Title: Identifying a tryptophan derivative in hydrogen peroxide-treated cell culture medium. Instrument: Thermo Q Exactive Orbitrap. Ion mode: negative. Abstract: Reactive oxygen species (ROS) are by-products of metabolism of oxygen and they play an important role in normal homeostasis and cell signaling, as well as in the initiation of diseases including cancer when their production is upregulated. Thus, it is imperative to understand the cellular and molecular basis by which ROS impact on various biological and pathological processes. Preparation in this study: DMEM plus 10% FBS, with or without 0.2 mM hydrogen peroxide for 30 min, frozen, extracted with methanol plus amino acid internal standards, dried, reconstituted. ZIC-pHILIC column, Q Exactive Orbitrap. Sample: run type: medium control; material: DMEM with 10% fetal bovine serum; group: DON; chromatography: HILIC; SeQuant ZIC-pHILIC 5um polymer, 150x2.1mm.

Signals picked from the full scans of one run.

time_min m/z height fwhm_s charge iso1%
3.38 237.124 1.1e5 11 - -
3.38 217.108 1.0e5 11 - -
3.38 189.112 1.0e5 7 - -
3.38 183.102 9.7e4 13 - -
3.38 300.182 9.6e4 5 - -
3.38 279.033 9.1e4 17 - -
3.38 190.050 9.1e4 8 - -
3.38 154.086 8.4e4 10 - -
3.38 229.155 8.4e4 7 - -
3.38 169.086 8.3e4 10 - -
3.38 175.097 8.1e4 17 - -
3.38 174.055 7.7e4 7 - -
3.38 261.134 7.5e4 8 - -
3.38 135.075 6.9e4 24 - -
3.38 205.108 6.8e4 21 - -
3.38 277.129 6.7e4 8 - -
3.38 211.097 6.0e4 14 - -
3.38 196.024 5.5e4 10 - -
3.38 181.086 5.4e4 8 - -
3.38 197.060 5.2e4 13 - -
3.38 227.092 5.2e4 7 - -
3.38 234.099 4.6e4 41 - -
3.38 253.084 4.4e4 33 - -
3.38 143.082 4.4e4 43 - -
3.38 185.057 4.3e4 60 - -
3.38 160.087 4.1e4 54 - -
3.38 250.084 3.9e4 45 - -
3.38 281.116 3.7e4 23 - -
3.38 190.062 3.0e4 20 - -
3.38 243.160 2.9e4 8 - -
3.38 267.111 2.6e4 13 - -
3.41 170.072 3.9e4 30 - -
3.44 90.970 1.6e5 18 - -
3.44 357.062 8.0e4 14 - -
3.44 139.974 3.0e4 11 - -
3.44 222.063 2.5e4 15 - -
3.46 199.128 9.2e4 13 - -
3.46 140.071 2.8e4 10 - -
3.48 185.083 1.4e5 10 - -
3.48 144.043 3.7e4 59 - -
